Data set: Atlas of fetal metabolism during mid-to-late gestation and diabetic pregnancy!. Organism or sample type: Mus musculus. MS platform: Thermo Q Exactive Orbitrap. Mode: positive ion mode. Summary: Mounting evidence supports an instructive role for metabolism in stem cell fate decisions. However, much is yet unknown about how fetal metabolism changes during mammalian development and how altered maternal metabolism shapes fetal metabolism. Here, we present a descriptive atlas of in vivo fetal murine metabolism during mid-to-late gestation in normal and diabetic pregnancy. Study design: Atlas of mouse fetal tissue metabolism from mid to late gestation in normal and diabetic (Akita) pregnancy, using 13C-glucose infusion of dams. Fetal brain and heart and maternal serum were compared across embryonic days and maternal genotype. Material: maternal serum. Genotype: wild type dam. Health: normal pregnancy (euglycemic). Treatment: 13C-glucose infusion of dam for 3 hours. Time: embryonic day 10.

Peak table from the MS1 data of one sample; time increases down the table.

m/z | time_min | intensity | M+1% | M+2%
275.9421 | 15.29 | 6.7e3 | - | -
118.0521 | 15.29 | 6.2e3 | - | -
180.0022 | 15.29 | 5.6e3 | - | -
552.8327 | 15.29 | 4.9e3 | - | -
215.1018 | 15.29 | 4.2e3 | - | -
193.0942 | 15.35 | 8.8e4 | 8 | -
209.0681 | 15.35 | 4.5e4 | - | -
250.9932 | 15.35 | 4.2e4 | - | -
173.0164 | 15.35 | 1.8e4 | - | -
294.0239 | 15.35 | 1.1e4 | - | -
496.8680 | 15.35 | 7.1e3 | - | -
390.8755 | 15.35 | 7.0e3 | - | -
335.1561 | 15.35 | 5.6e3 | - | -
198.0159 | 15.35 | 4.9e3 | - | -
207.1237 | 15.35 | 4.8e3 | - | -
468.8524 | 15.35 | 4.8e3 | - | -
189.1128 | 15.35 | 4.0e3 | - | -
375.9358 | 15.41 | 3.8e4 | 16 | -
269.0036 | 15.41 | 1.6e4 | - | -
117.0698 | 15.41 | 9.3e3 | - | -
572.8240 | 15.41 | 6.2e3 | - | -
376.8901 | 15.41 | 5.6e3 | - | -
348.9767 | 15.41 | 4.7e3 | - | -
216.1588 | 15.41 | 4.3e3 | - | -
143.0392 | 15.47 | 1.4e5 | 5 | -
212.1747 | 15.47 | 3.1e4 | - | -
203.0520 | 15.47 | 1.9e4 | - | -
195.9766 | 15.47 | 5.9e3 | - | -
251.9924 | 15.47 | 5.1e3 | - | -
585.9886 | 15.47 | 4.8e3 | - | -
516.8562 | 15.47 | 4.4e3 | - | -
234.0762 | 15.52 | 3.6e5 | - | -
273.9590 | 15.52 | 7.1e4 | - | -
297.9590 | 15.52 | 4.6e4 | - | -
452.8787 | 15.52 | 2.6e4 | 21 | -
538.8371 | 15.52 | 9.3e3 | - | -
251.0535 | 15.52 | 6.4e3 | - | -
436.8569 | 15.52 | 5.6e3 | - | -
298.9582 | 15.52 | 5.5e3 | - | -
212.1286 | 15.58 | 4.0e4 | - | -
126.0523 | 15.58 | 2.2e4 | - | -
274.9428 | 15.58 | 2.2e4 | - | -
171.1373 | 15.58 | 1.3e4 | - | -
536.8607 | 15.58 | 1.2e4 | - | -
112.0757 | 15.58 | 5.3e3 | - | -
209.0722 | 15.58 | 5.2e3 | - | -
196.1173 | 15.58 | 4.0e3 | - | -
374.9018 | 15.64 | 4.8e4 | - | -
202.0679 | 15.64 | 4.6e4 | 22 | 10
300.9214 | 15.64 | 1.5e4 | - | -
316.9899 | 15.64 | 6.0e3 | - | -
344.8910 | 15.64 | 5.4e3 | - | -
315.1481 | 15.64 | 4.1e3 | - | -
312.8987 | 15.64 | 4.1e3 | - | -
418.8913 | 15.70 | 4.1e4 | 19 | -
212.1152 | 15.70 | 9.7e3 | - | -
198.1483 | 15.70 | 5.6e3 | - | -
171.1722 | 15.70 | 5.3e3 | - | -
118.1201 | 15.70 | 5.0e3 | - | -
187.0959 | 15.70 | 4.8e3 | - | -
438.8387 | 15.76 | 1.5e4 | - | -
208.0883 | 15.76 | 1.1e4 | - | -
140.9586 | 15.76 | 1.1e4 | - | -
462.8805 | 15.76 | 6.6e3 | - | -
240.9175 | 15.76 | 6.2e3 | - | -
212.0586 | 15.81 | 2.7e4 | - | -
180.9034 | 15.81 | 1.2e4 | - | -
476.8503 | 15.81 | 9.0e3 | - | -
222.9454 | 15.81 | 8.7e3 | - | -
212.0771 | 15.81 | 7.6e3 | - | -
158.1646 | 15.81 | 6.8e3 | - | -
235.9768 | 15.81 | 6.2e3 | - | -
219.9820 | 15.93 | 4.3e4 | - | -
120.0234 | 15.93 | 1.2e4 | - | -
196.9662 | 15.93 | 1.2e4 | - | -
242.9062 | 15.93 | 1.1e4 | - | -
458.8840 | 15.93 | 1.1e4 | - | -
146.9251 | 15.93 | 1.1e4 | - | -
178.9681 | 15.93 | 8.9e3 | - | -
220.8955 | 15.93 | 5.1e3 | - | -
119.0394 | 15.98 | 7.3e4 | - | -
250.0499 | 15.98 | 7.2e4 | - | -
195.9822 | 15.98 | 3.4e4 | - | -
340.9143 | 15.98 | 3.4e4 | - | -
142.0261 | 15.98 | 1.2e4 | - | -
440.8738 | 15.98 | 1.1e4 | - | -
266.9136 | 15.98 | 1.1e4 | - | -
215.0757 | 15.98 | 9.4e3 | - | -
522.8212 | 15.98 | 8.0e3 | - | -
400.8550 | 15.98 | 6.8e3 | - | -
113.0597 | 15.98 | 6.2e3 | - | -
278.9268 | 15.98 | 5.8e3 | - | -
144.9270 | 16.04 | 1.6e5 | - | -
164.9295 | 16.04 | 7.7e4 | - | -
296.9249 | 16.04 | 4.1e4 | - | -
422.8627 | 16.04 | 2.3e4 | - | -
378.8727 | 16.04 | 1.8e4 | - | -
524.8552 | 16.04 | 1.5e4 | - | -
262.9368 | 16.04 | 1.4e4 | - | -
384.9037 | 16.04 | 1.3e4 | - | -
462.8555 | 16.04 | 1.1e4 | - | -
163.0288 | 16.04 | 1.0e4 | - | -
188.0266 | 16.04 | 9.6e3 | - | -
218.0416 | 16.04 | 9.2e3 | - | -
160.9008 | 16.04 | 7.2e3 | - | -
544.8019 | 16.04 | 7.1e3 | - | -
258.9788 | 16.04 | 6.5e3 | - | -
202.9329 | 16.04 | 6.2e3 | - | -
252.0478 | 16.04 | 6.1e3 | - | -
272.0318 | 16.04 | 5.4e3 | - | -
200.9500 | 16.04 | 5.0e3 | - | -
184.9194 | 16.10 | 6.6e4 | - | -
218.9479 | 16.10 | 3.7e4 | - | -
362.8961 | 16.10 | 2.6e4 | - | -
406.8858 | 16.10 | 2.5e4 | - | -
296.0502 | 16.10 | 2.2e4 | - | -
340.0397 | 16.10 | 1.7e4 | - | -
159.9952 | 16.10 | 1.4e4 | - | -
528.8270 | 16.10 | 1.2e4 | - | -
306.9270 | 16.10 | 1.1e4 | - | -
608.8375 | 16.10 | 8.9e3 | - | -
225.9663 | 16.10 | 8.5e3 | - | -
228.9091 | 16.10 | 5.8e3 | - | -
300.9089 | 16.10 | 5.4e3 | - | -
300.8962 | 16.10 | 4.8e3 | - | -
255.0681 | 16.10 | 4.7e3 | - | -
250.8907 | 16.16 | 3.5e4 | - | -
186.9113 | 16.16 | 3.0e4 | - | -
328.9086 | 16.16 | 1.5e4 | - | -
362.0215 | 16.16 | 1.5e4 | - | -
204.9220 | 16.16 | 1.4e4 | - | -
284.9189 | 16.16 | 1.3e4 | - | -
384.8782 | 16.16 | 1.0e4 | - | -
424.0215 | 16.16 | 9.5e3 | - | -
450.8492 | 16.16 | 8.9e3 | - | -
490.8679 | 16.16 | 8.1e3 | - | -
310.9108 | 16.16 | 7.9e3 | - | -
290.9089 | 16.16 | 5.5e3 | - | -
84.0447 | 16.16 | 4.1e3 | - | -
226.9035 | 16.22 | 3.0e4 | - | -
266.8958 | 16.22 | 2.0e4 | - | -
402.0139 | 16.22 | 1.3e4 | - | -
396.8726 | 16.22 | 1.2e4 | - | -
306.9007 | 16.22 | 1.0e4 | - | -
331.9301 | 16.22 | 9.7e3 | - | -
596.8330 | 16.22 | 9.3e3 | - | -
270.8931 | 16.22 | 9.1e3 | - | -
356.8543 | 16.22 | 9.1e3 | - | -
118.1001 | 16.22 | 5.8e3 | - | -
374.8905 | 16.22 | 5.7e3 | - | -
444.8481 | 16.27 | 1.5e4 | - | -
145.0184 | 16.27 | 1.2e4 | - | -
506.8487 | 16.27 | 1.1e4 | - | -
121.0187 | 16.27 | 9.1e3 | - | -
550.8100 | 16.27 | 6.9e3 | - | -
612.8102 | 16.27 | 6.4e3 | - | -
226.0968 | 16.27 | 6.2e3 | - | -
185.1531 | 16.27 | 6.0e3 | - | -
123.1166 | 16.27 | 5.7e3 | - | -
129.0655 | 16.27 | 5.6e3 | - | -
142.0051 | 16.39 | 2.9e4 | - | -
128.9432 | 16.56 | 1.3e5 | - | -
128.9628 | 16.56 | 9.9e4 | - | -
140.9709 | 16.56 | 8.4e4 | - | -
256.0579 | 16.56 | 5.2e4 | - | -
180.9633 | 16.56 | 4.3e4 | - | -
168.9603 | 16.56 | 4.2e4 | - | -
228.9502 | 16.56 | 2.7e4 | - | -
168.9208 | 16.61 | 4.0e5 | - | -
128.9675 | 16.61 | 3.8e5 | - | -
169.0045 | 16.61 | 2.8e5 | - | -
212.0319 | 16.61 | 6.1e4 | - | -
391.2823 | 16.61 | 3.8e4 | - | -
169.0022 | 16.67 | 3.3e5 | - | -
128.9483 | 16.67 | 3.3e5 | - | -
747.8264 | 16.67 | 3.3e5 | 10 | -
559.8537 | 16.67 | 3.2e5 | - | -
842.7999 | 16.67 | 3.1e5 | - | -
168.9373 | 16.67 | 2.6e5 | - | -
211.9510 | 16.67 | 2.6e5 | - | -
769.8084 | 16.67 | 2.4e5 | - | -
168.9512 | 16.67 | 2.2e5 | - | -
926.7818 | 16.67 | 2.1e5 | - | -
168.9671 | 16.67 | 2.1e5 | - | -
612.8363 | 16.67 | 2.0e5 | - | -
234.8780 | 16.67 | 1.8e5 | - | -
528.8544 | 16.67 | 1.6e5 | - | -
506.8716 | 16.67 | 1.6e5 | - | -
895.7817 | 16.67 | 1.5e5 | - | -
675.3375 | 16.67 | 1.5e5 | 70 | -
398.8834 | 16.67 | 1.4e5 | - | -
235.0105 | 16.67 | 1.4e5 | - | -
128.9448 | 16.67 | 1.3e5 | - | -
706.3380 | 16.67 | 1.2e5 | 61 | -
296.8617 | 16.67 | 1.2e5 | - | -
591.3551 | 16.67 | 1.2e5 | 51 | -
497.8536 | 16.67 | 1.1e5 | - | -
633.3464 | 16.67 | 1.1e5 | - | -
937.7731 | 16.67 | 1.1e5 | - | -
780.7988 | 16.67 | 1.1e5 | - | -
915.7902 | 16.67 | 1.0e5 | - | -
274.8591 | 16.67 | 9.6e4 | - | -
297.0505 | 16.67 | 9.3e4 | - | -
581.8350 | 16.67 | 9.1e4 | - | -
979.7637 | 16.67 | 8.9e4 | - | -
539.8446 | 16.67 | 8.4e4 | - | -
444.8716 | 16.67 | 7.6e4 | - | -
319.0477 | 16.67 | 7.3e4 | - | -
644.3373 | 16.67 | 7.0e4 | - | -
707.8077 | 16.67 | 6.8e4 | - | -
275.0273 | 16.67 | 6.7e4 | - | -
296.9308 | 16.67 | 6.7e4 | - | -
749.7983 | 16.67 | 6.1e4 | - | -
318.7455 | 16.67 | 5.9e4 | - | -
206.9425 | 16.67 | 5.8e4 | - | -
927.2826 | 16.67 | 5.8e4 | - | -
168.9315 | 16.67 | 5.8e4 | - | -
84.9633 | 16.67 | 5.8e4 | - | -
380.8175 | 16.67 | 5.6e4 | - | -
957.7817 | 16.67 | 5.2e4 | - | -
274.9549 | 16.67 | 5.1e4 | - | -
274.9502 | 16.67 | 5.1e4 | - | -
212.9010 | 16.67 | 4.9e4 | - | -
885.2910 | 16.67 | 4.4e4 | - | -
948.7603 | 16.67 | 4.4e4 | - | -
213.0173 | 16.67 | 4.0e4 | - | -
359.0944 | 16.67 | 3.7e4 | - | -
358.8423 | 16.67 | 3.6e4 | - | -
106.9594 | 16.67 | 3.5e4 | - | -
330.1685 | 16.67 | 3.3e4 | - | -
275.0556 | 16.67 | 3.2e4 | - | -
340.8125 | 16.67 | 2.9e4 | - | -
906.7722 | 16.72 | 3.8e5 | 15 | -
105.0423 | 16.72 | 3.7e5 | - | -
946.7914 | 16.72 | 3.5e5 | - | -
727.8176 | 16.72 | 3.5e5 | - | -
685.8268 | 16.72 | 3.3e5 | - | -
643.8360 | 16.72 | 3.2e5 | - | -
147.9975 | 16.72 | 3.1e5 | - | -
537.8719 | 16.72 | 3.0e5 | - | -
636.7902 | 16.72 | 2.7e5 | - | -
760.7903 | 16.72 | 2.5e5 | - | -
789.8181 | 16.72 | 2.4e5 | 24 | -
853.7905 | 16.72 | 2.3e5 | - | -
696.8173 | 16.72 | 2.1e5 | - | -
517.8627 | 16.72 | 2.1e5 | - | -
811.7995 | 16.72 | 2.0e5 | - | -
314.9013 | 16.72 | 1.8e5 | - | -
782.7723 | 16.72 | 1.7e5 | - | -
831.8091 | 16.72 | 1.7e5 | - | -
720.7720 | 16.72 | 1.6e5 | - | -
70.3156 | 16.72 | 1.6e5 | - | -
990.7541 | 16.72 | 1.4e5 | - | -
317.9147 | 16.72 | 1.4e5 | - | -
475.8719 | 16.72 | 1.3e5 | - | -
186.9559 | 16.72 | 1.2e5 | - | -
79.6468 | 16.72 | 1.2e5 | - | -
873.8005 | 16.72 | 1.2e5 | - | -
658.7712 | 16.72 | 1.2e5 | - | -
844.7714 | 16.72 | 1.1e5 | - | -
665.8174 | 16.72 | 1.1e5 | - | -
717.3286 | 16.72 | 1.1e5 | - | -
190.9532 | 16.72 | 1.0e5 | - | -
928.7530 | 16.72 | 9.9e4 | - | -
864.7810 | 16.72 | 9.3e4 | - | -
104.0083 | 16.72 | 9.2e4 | - | -
759.3192 | 16.72 | 9.1e4 | - | -
664.3459 | 16.72 | 8.8e4 | 73 | -
77.2045 | 16.72 | 8.5e4 | - | -
580.3644 | 16.72 | 8.3e4 | - | -
209.9717 | 16.72 | 8.2e4 | - | -
127.9692 | 16.72 | 8.1e4 | - | -
790.3195 | 16.72 | 7.7e4 | 74 | -
379.9145 | 16.72 | 7.7e4 | - | -
88.9781 | 16.72 | 7.7e4 | - | -
72.7580 | 16.72 | 7.5e4 | - | -
748.3279 | 16.72 | 7.2e4 | 47 | -
273.9510 | 16.72 | 6.9e4 | - | -
455.8628 | 16.72 | 6.8e4 | - | -
686.3282 | 16.72 | 6.6e4 | - | -
560.3550 | 16.72 | 6.0e4 | - | -
98.3094 | 16.72 | 4.8e4 | - | -
525.8968 | 16.72 | 4.8e4 | - | -
124.0966 | 16.72 | 4.7e4 | - | -
463.8966 | 16.72 | 4.7e4 | - | -
86.5357 | 16.72 | 4.7e4 | - | -
634.8199 | 16.72 | 4.1e4 | - | -
74.0969 | 16.72 | 3.6e4 | - | -
128.9478 | 16.77 | 3.9e5 | - | -
168.9385 | 16.77 | 2.7e5 | - | -
128.9334 | 16.77 | 2.3e5 | - | -
682.8233 | 16.77 | 2.2e5 | - | -
128.9464 | 16.77 | 2.1e5 | - | -
598.8408 | 16.77 | 2.0e5 | - | -
629.8409 | 16.77 | 2.0e5 | - | -
724.8136 | 16.77 | 1.9e5 | - | -
640.8318 | 16.77 | 1.7e5 | - | -
671.8317 | 16.77 | 1.6e5 | - | -
713.8227 | 16.77 | 1.5e5 | - | -
850.7876 | 16.77 | 1.3e5 | - | -
693.8130 | 16.77 | 1.3e5 | - | -
128.9744 | 16.77 | 1.2e5 | - | -
587.8494 | 16.77 | 1.1e5 | - | -
168.9154 | 16.77 | 1.1e5 | - | -
296.7824 | 16.77 | 1.0e5 | - | -
274.9606 | 16.77 | 9.5e4 | - | -
804.7550 | 16.77 | 8.5e4 | - | -
567.8407 | 16.77 | 8.4e4 | - | -
484.8934 | 16.77 | 8.3e4 | - | -
251.9432 | 16.77 | 7.5e4 | - | -
318.7498 | 16.77 | 6.8e4 | - | -
514.8589 | 16.77 | 6.0e4 | - | -
252.9220 | 16.77 | 5.9e4 | - | -
275.0323 | 16.77 | 5.5e4 | - | -
169.9792 | 16.77 | 4.9e4 | - | -
145.9796 | 16.77 | 4.9e4 | - | -
340.8599 | 16.77 | 4.8e4 | - | -
380.6999 | 16.77 | 4.3e4 | - | -
234.8675 | 16.77 | 4.1e4 | - | -
462.8181 | 16.83 | 3.7e5 | - | -
586.8184 | 16.83 | 3.6e5 | - | -
670.8001 | 16.83 | 3.6e5 | - | -
816.7826 | 16.83 | 3.2e5 | - | -
900.7654 | 16.83 | 2.4e5 | - | -
794.8010 | 16.83 | 2.4e5 | - | -
524.8183 | 16.83 | 2.4e5 | - | -
692.7818 | 16.83 | 1.9e5 | - | -
754.7819 | 16.83 | 1.8e5 | - | -
608.7998 | 16.83 | 1.5e5 | - | -
336.8697 | 16.83 | 1.4e5 | - | -
714.7647 | 16.83 | 1.1e5 | - | -
502.8108 | 16.83 | 1.1e5 | - | -
546.8008 | 16.83 | 1.1e5 | - | -
568.7819 | 16.83 | 1.0e5 | - | -
866.7573 | 16.83 | 6.3e4 | - | -
374.8653 | 16.83 | 6.1e4 | - | -
136.0211 | 16.83 | 5.7e4 | - | -
144.9032 | 16.83 | 4.8e4 | - | -
102.0550 | 16.83 | 3.7e4 | - | -
119.0894 | 16.83 | 3.6e4 | - | -
664.7926 | 16.88 | 3.3e5 | - | -
144.9076 | 16.88 | 2.5e5 | - | -
642.8102 | 16.88 | 2.3e5 | - | -
748.7740 | 16.88 | 2.1e5 | - | -
224.9115 | 16.88 | 2.1e5 | - | -
292.8808 | 16.88 | 1.7e5 | - | -
230.9071 | 16.88 | 1.5e5 | - | -
78.9482 | 16.88 | 2.8e4 | - | -
474.8467 | 16.93 | 3.9e5 | - | -
284.8749 | 16.93 | 2.9e5 | - | -
330.8621 | 16.93 | 2.3e5 | - | -
414.8443 | 16.93 | 1.4e5 | - | -
184.9466 | 16.93 | 8.8e4 | - | -
112.9797 | 16.93 | 5.9e4 | - | -
78.9373 | 16.93 | 5.2e4 | - | -
490.8205 | 16.98 | 3.2e5 | - | -
80.9541 | 16.98 | 2.9e5 | - | -
346.8362 | 16.98 | 2.8e5 | - | -
388.8019 | 16.98 | 2.4e5 | - | -
528.7762 | 16.98 | 2.4e5 | - | -
512.8025 | 16.98 | 2.3e5 | - | -
144.9466 | 16.98 | 2.0e5 | - | -
246.8808 | 16.98 | 1.7e5 | - | -
368.8179 | 16.98 | 1.6e5 | - | -
160.8803 | 16.98 | 1.6e5 | - | -
308.8804 | 16.98 | 1.5e5 | - | -
324.8285 | 16.98 | 1.5e5 | - | -
430.8183 | 16.98 | 1.5e5 | - | -
160.8457 | 16.98 | 1.4e5 | - | -
404.7759 | 16.98 | 1.4e5 | - | -
466.7764 | 16.98 | 1.3e5 | - | -
124.9434 | 16.98 | 7.9e4 | - | -
300.8488 | 16.98 | 7.1e4 | - | -
240.8854 | 16.98 | 5.0e4 | - | -
204.8895 | 16.98 | 3.3e4 | - | -
644.7060 | 17.04 | 2.9e5 | 13 | 44
544.7504 | 17.04 | 2.9e5 | - | -
628.7320 | 17.04 | 2.6e5 | - | -
608.7483 | 17.04 | 2.3e5 | - | -
446.7919 | 17.04 | 2.2e5 | - | -
706.7060 | 17.04 | 1.7e5 | - | -
384.7919 | 17.04 | 1.5e5 | - | -
728.6880 | 17.04 | 1.5e5 | - | -
222.9008 | 17.04 | 1.5e5 | - | -
690.7316 | 17.04 | 1.4e5 | - | -
508.7926 | 17.04 | 1.2e5 | - | -
164.8970 | 17.04 | 1.2e5 | - | -
94.9394 | 17.04 | 1.1e5 | - | -
482.7505 | 17.04 | 1.1e5 | - | -
340.8026 | 17.04 | 1.1e5 | - | -
546.7487 | 17.04 | 9.8e4 | - | -
630.7311 | 17.04 | 9.6e4 | - | -
408.8364 | 17.04 | 8.9e4 | - | -
582.7062 | 17.04 | 8.3e4 | - | -
828.6434 | 17.04 | 8.0e4 | - | -
708.7040 | 17.04 | 7.6e4 | - | -
94.9260 | 17.04 | 5.1e4 | - | -
484.7481 | 17.04 | 4.5e4 | - | -
354.7782 | 17.09 | 3.7e5 | - | -
79.9900 | 17.09 | 3.6e5 | - | -
